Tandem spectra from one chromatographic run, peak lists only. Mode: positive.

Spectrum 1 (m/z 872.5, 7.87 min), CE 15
strong (>30%): 872.6 872.5 872.1 870.6 864.2 840.4 806.7 772.6 765.4 120.1

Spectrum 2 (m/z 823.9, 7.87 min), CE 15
strong (>30%): 824.2 822.2 820.4 818.9 814.1 800.4 762.8 708.3 129.1 70.1

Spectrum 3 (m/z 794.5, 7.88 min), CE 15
strong (>30%): 794.8 794.1 792.7 751.3 717.4 697.3 129.1 120.1 86.1 84.1

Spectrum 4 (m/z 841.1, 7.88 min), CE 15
strong (>30%): 841.4 834.8 818.2 815.3 717.9 136.1 129.1 120.1 86.1 84.1

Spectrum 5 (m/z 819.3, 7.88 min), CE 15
strong (>30%): 816.2 810.4 790.8 772.8 770.5 732.1 136.1 129.1 120.1 80.1

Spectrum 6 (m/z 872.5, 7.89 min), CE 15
strong (>30%): 872.7 869.5 869.1 868.2 847.6 839.0 550.4 136.1 129.1 120.1

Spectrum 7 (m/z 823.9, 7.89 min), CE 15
strong (>30%): 822.3 819.9 807.2 792.4 709.0 634.1 136.1 129.1 118.9 86.1

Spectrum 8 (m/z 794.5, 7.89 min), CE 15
strong (>30%): 793.0 792.6 791.1 786.4 780.3 779.2 136.1 129.1 120.1 84.1

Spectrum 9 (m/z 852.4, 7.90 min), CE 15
strong (>30%): 843.7 838.4 816.6 803.4 778.3 767.7 760.2 749.7 736.5 729.2

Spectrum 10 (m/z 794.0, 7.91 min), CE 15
strong (>30%): 786.9 785.3 757.4 136.1 129.1 120.1 110.1 84.1 84.0 83.6

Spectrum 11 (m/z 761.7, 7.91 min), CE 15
strong (>30%): 754.3 714.1 712.4 697.5 683.6 136.1 120.1 86.1 84.1 70.1

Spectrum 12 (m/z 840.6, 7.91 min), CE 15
strong (>30%): 838.4 832.1 810.6 732.5 716.7 704.2 136.1 129.1 120.1 84.1

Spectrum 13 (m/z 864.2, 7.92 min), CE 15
strong (>30%): 864.1 845.5 833.3 811.9 774.9 764.4 136.1 129.1 120.1 84.1

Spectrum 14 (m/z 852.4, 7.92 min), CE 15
strong (>30%): 852.5 852.2 837.9 833.9 824.5 815.3 809.5 752.0 129.1 120.1

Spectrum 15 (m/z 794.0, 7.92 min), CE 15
strong (>30%): 786.5 784.1 765.9 760.5 730.5 723.9 129.1 120.1 86.1 84.1

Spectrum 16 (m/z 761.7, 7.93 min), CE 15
strong (>30%): 756.8 753.7 747.2 743.8 676.0 589.3 136.1 129.1 120.1 86.1

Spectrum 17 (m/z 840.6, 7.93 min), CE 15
strong (>30%): 837.6 836.8 835.0 825.3 803.5 761.8 699.4 136.1 129.1 84.1

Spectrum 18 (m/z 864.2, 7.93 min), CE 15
strong (>30%): 861.6 857.4 836.8 834.3 828.6 826.5 815.9 745.9 136.1 129.1

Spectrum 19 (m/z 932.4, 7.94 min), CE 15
strong (>30%): 932.5 921.9 914.9 909.5 893.2 891.2 881.3 862.7 824.1 56.2

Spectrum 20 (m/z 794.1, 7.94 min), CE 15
strong (>30%): 794.0 789.5 781.5 759.7 748.5 136.1 129.1 120.1 86.1 84.1

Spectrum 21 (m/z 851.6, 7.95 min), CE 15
strong (>30%): 841.4 834.9 811.0 799.3 713.2 136.1 129.1 120.1 110.1 86.1

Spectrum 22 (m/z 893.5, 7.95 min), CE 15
strong (>30%): 893.8 893.3 893.1 883.5 872.0 859.8 849.0 845.3 129.1 86.1

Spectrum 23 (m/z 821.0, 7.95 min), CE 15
strong (>30%): 821.4 820.9 819.0 814.7 810.6 810.5 744.2 729.3 129.1 84.1

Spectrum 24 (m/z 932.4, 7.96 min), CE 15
strong (>30%): 932.5 930.6 924.7 900.6 882.4 882.0 881.0 839.0 809.9 136.1

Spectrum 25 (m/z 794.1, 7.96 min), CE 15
strong (>30%): 786.0 786.0 771.5 767.9 739.5 145.5 129.1 120.1 86.1 84.1

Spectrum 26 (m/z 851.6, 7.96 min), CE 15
strong (>30%): 849.3 833.1 821.8 818.7 806.5 716.7 708.9 129.1 128.9 84.1

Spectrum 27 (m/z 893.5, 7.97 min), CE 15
strong (>30%): 893.8 893.2 891.0 877.5 870.2 870.2 129.1 120.1 86.1 84.1

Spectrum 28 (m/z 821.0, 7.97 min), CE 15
strong (>30%): 820.8 799.8 796.1 794.4 788.1 770.5 510.1 136.1 129.1 120.1

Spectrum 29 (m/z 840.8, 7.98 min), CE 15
strong (>30%): 836.9 831.7 829.7 815.8 811.6 808.3 799.2 783.5 708.9 103.1

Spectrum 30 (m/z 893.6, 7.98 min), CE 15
strong (>30%): 893.8 893.7 887.8 873.2 804.3 802.4 778.0 140.9 129.1 120.1

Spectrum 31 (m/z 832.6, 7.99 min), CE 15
strong (>30%): 832.6 832.3 800.7 791.2 781.3 777.9 129.1 120.1 84.1 70.1

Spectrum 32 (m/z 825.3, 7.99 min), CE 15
strong (>30%): 820.2 818.4 816.2 814.0 798.0 775.0 765.9 758.3 723.1 86.1

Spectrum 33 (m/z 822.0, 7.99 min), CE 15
strong (>30%): 820.1 812.9 778.4 763.9 758.2 702.0 136.1 129.1 120.1 86.1

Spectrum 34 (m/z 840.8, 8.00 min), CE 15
strong (>30%): 818.8 809.1 805.4 734.0 708.5 685.2 646.6 129.1 120.1 70.1

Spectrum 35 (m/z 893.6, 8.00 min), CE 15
strong (>30%): 894.0 893.6 893.6 893.3 890.0 876.7 805.2 129.1 120.1 86.1

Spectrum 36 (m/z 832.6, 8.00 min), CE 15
strong (>30%): 832.7 821.1 820.2 795.1 768.9 136.1 129.1 120.1 86.1 84.1

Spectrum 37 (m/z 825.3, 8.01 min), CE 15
strong (>30%): 820.0 819.2 803.0 780.3 767.0 757.3 712.1 136.1 129.1 120.1

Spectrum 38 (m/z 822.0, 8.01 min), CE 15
strong (>30%): 809.9 805.5 803.1 802.2 763.4 752.3 136.1 129.1 120.1 86.1

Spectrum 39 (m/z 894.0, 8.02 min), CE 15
strong (>30%): 893.8 891.0 885.1 880.3 861.8 853.5 796.2 757.5 755.0 156.5

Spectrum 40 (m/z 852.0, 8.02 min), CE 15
strong (>30%): 852.4 844.3 835.9 835.6 818.2 810.1 669.1 649.8 129.1 120.1

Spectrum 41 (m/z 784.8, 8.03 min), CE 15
strong (>30%): 785.0 775.1 775.1 762.4 741.2 129.1 124.4 120.1 110.1 84.1

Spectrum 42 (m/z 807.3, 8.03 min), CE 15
strong (>30%): 793.8 779.1 774.1 766.2 711.3 640.6 136.1 129.1 120.1 86.1

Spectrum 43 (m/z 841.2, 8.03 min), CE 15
strong (>30%): 841.1 836.2 834.0 831.0 806.7 747.9 136.1 129.1 120.1 86.1

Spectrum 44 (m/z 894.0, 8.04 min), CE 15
strong (>30%): 894.0 891.9 890.2 874.1 864.1 857.0 787.2 129.1 120.1 86.1

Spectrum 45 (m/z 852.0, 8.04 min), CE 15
strong (>30%): 850.0 845.2 835.8 823.8 783.9 770.2 764.9 315.0 120.1
medium (5-30%): 849.0

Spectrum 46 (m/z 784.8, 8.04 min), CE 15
strong (>30%): 780.5 768.1 710.4 682.7 646.7 136.1 129.1 120.1 86.1 84.1

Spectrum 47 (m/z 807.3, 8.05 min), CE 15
strong (>30%): 794.3 789.3 774.1 773.6 768.9 641.7 136.1 129.1 110.1 86.1

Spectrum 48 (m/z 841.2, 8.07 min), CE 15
strong (>30%): 840.9 830.1 830.0 828.2 807.0 803.4 788.4 129.1 86.1 84.1

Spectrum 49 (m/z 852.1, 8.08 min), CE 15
strong (>30%): 829.6 821.4 165.2 82.1 75.8 66.1 65.2 61.8 55.2 51.5

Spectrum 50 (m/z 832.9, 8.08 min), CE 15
strong (>30%): 830.0 817.0 804.0 792.4 679.0 136.1 129.1 120.1 86.1 70.1

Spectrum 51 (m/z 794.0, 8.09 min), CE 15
strong (>30%): 793.8 787.2 718.5 684.0 680.4 136.1 129.1 120.1 86.1 84.1

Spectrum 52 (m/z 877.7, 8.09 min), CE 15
strong (>30%): 877.7 877.6 875.7 875.5 872.2 867.3 863.4 136.1 129.1 86.1

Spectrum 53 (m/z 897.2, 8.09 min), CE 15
strong (>30%): 897.5 894.2 892.5 861.9 849.0 845.9 842.5 739.8 136.1 120.1

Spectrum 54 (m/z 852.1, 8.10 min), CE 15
strong (>30%): 852.3 845.6 831.0 815.0 807.6 737.0 129.1 120.1 86.1 84.1

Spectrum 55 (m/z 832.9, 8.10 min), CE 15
strong (>30%): 832.9 830.8 820.3 814.4 779.6 747.5 129.1 120.1 86.1 84.1

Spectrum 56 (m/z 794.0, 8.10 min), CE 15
strong (>30%): 794.0 762.7 733.6 612.4 202.0 136.1 129.1 120.1 84.1 70.1

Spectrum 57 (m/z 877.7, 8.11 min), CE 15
strong (>30%): 869.6 868.7 867.2 857.1 837.9 837.2 799.9 628.5 142.9 129.1

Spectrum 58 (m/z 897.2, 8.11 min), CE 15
strong (>30%): 896.8 890.5 889.5 889.5 889.3 886.6 857.3 803.6 760.1 120.1

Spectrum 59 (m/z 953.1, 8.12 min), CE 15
strong (>30%): 953.5 953.3 912.9 862.3 843.5 247.9 74.1 54.6 54.3 54.0

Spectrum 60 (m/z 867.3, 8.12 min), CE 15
strong (>30%): 854.6 840.6 829.3 827.9 765.1 729.4 136.1 129.1 120.1 84.1

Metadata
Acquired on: Waters SYNAPT G2-S
